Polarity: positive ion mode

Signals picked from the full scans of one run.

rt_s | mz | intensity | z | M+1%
56 | 448.163 | 1.4e2 | - | -
56 | 739.164 | 1.3e2 | - | -
56 | 147.073 | 1.1e2 | - | -
56 | 1201.244 | 9.7e1 | - | -
56 | 163.059 | 9.1e1 | - | -
56 | 343.119 | 7.8e1 | - | -
56 | 133.059 | 7.7e1 | - | -
56 | 475.169 | 7.1e1 | - | -
56 | 238.039 | 5.7e1 | - | -
56 | 836.131 | 4.7e1 | - | -
56 | 115.038 | 4.2e1 | - | -
56 | 189.037 | 4.1e1 | - | -
56 | 405.012 | 4.1e1 | - | -
56 | 174.039 | 4.0e1 | - | -
56 | 127.038 | 1.6e2 | 1 | 12
56 | 145.049 | 1.1e2 | - | -
56 | 495.010 | 1.1e2 | - | -
56 | 348.068 | 7.6e1 | - | -
56 | 249.038 | 6.5e1 | - | -
56 | 289.092 | 5.7e1 | - | -
56 | 106.050 | 5.7e1 | - | -
56 | 143.034 | 3.6e1 | - | -
56 | 519.009 | 3.3e1 | - | -
56 | 123.055 | 3.2e1 | - | -
56 | 744.087 | 3.2e1 | - | -
56 | 113.023 | 3.1e1 | - | -
56 | 332.556 | 2.8e1 | - | -
57 | 230.990 | 8.0e1 | - | -
57 | 524.055 | 3.6e1 | - | -
57 | 397.040 | 3.3e1 | - | -
58 | 174.889 | 3.2e1 | - | -
59 | 174.894 | 2.8e1 | - | -
59 | 118.085 | 6.0e1 | - | -
60 | 435.953 | 4.5e1 | - | -
60 | 131.035 | 2.9e1 | - | -
61 | 495.015 | 4.7e1 | - | -
62 | 405.000 | 2.8e1 | - | -
64 | 193.928 | 3.7e1 | - | -
65 | 118.033 | 4.3e1 | - | -
66 | 193.932 | 3.2e1 | - | -
67 | 435.959 | 4.3e1 | - | -
67 | 277.030 | 3.7e1 | - | -
69 | 318.039 | 1.0e2 | - | -
70 | 346.042 | 3.1e1 | - | -
71 | 705.075 | 3.1e1 | - | -
72 | 333.999 | 4.9e1 | - | -
72 | 705.086 | 3.2e1 | - | -
72 | 175.023 | 3.1e1 | - | -
73 | 340.081 | 3.2e1 | - | -
74 | 177.039 | 1.5e2 | - | -
74 | 141.017 | 1.3e2 | 1 | 7
74 | 406.989 | 5.9e1 | - | -
74 | 129.019 | 4.1e1 | - | -
75 | 124.038 | 9.7e1 | - | -
75 | 256.082 | 7.3e1 | - | -
76 | 334.002 | 5.0e1 | - | -
76 | 130.968 | 3.2e1 | - | -
78 | 118.086 | 1.4e2 | - | -
79 | 348.067 | 4.5e1 | - | -
79 | 277.033 | 6.4e1 | - | -
80 | 128.951 | 4.9e1 | - | -
81 | 332.996 | 9.2e1 | - | -
81 | 304.044 | 3.7e1 | - | -
81 | 334.001 | 9.6e1 | - | -
81 | 413.958 | 3.5e1 | - | -
81 | 130.965 | 3.5e1 | - | -
86 | 133.032 | 5.9e1 | - | -
86 | 150.057 | 8.3e1 | - | -
86 | 721.036 | 3.1e1 | - | -
87 | 162.022 | 9.6e1 | 1 | 12
87 | 340.081 | 6.8e1 | - | -
87 | 362.009 | 4.5e1 | - | -
87 | 721.049 | 3.7e1 | - | -
87 | 975.198 | 3.6e1 | 1 | 88
88 | 615.165 | 4.5e1 | 1 | 36
88 | 117.936 | 3.0e1 | - | -
88 | 361.005 | 3.0e1 | - | -
88 | 141.959 | 1.3e2 | - | -
88 | 974.208 | 9.3e1 | 1 | 50
88 | 346.046 | 4.5e1 | - | -
89 | 233.058 | 1.3e2 | - | -
89 | 308.519 | 4.3e1 | - | -
89 | 158.961 | 7.7e1 | - | -
90 | 482.100 | 6.0e1 | - | -
91 | 664.112 | 8.2e1 | 1 | 21
92 | 524.057 | 3.0e1 | - | -
95 | 413.958 | 5.3e1 | - | -
95 | 309.096 | 3.8e1 | - | -
96 | 334.002 | 1.3e2 | - | -
96 | 287.970 | 3.5e1 | - | -
97 | 158.001 | 4.3e1 | - | -
98 | 415.957 | 3.2e1 | - | -
98 | 318.040 | 1.2e2 | - | -
98 | 397.991 | 4.4e1 | - | -
98 | 693.035 | 3.4e1 | 1 | 38
98 | 360.040 | 3.3e1 | - | -
99 | 287.965 | 3.9e1 | 1 | 18
99 | 280.082 | 1.2e2 | - | -
99 | 413.961 | 5.9e1 | - | -
99 | 336.000 | 3.3e1 | - | -
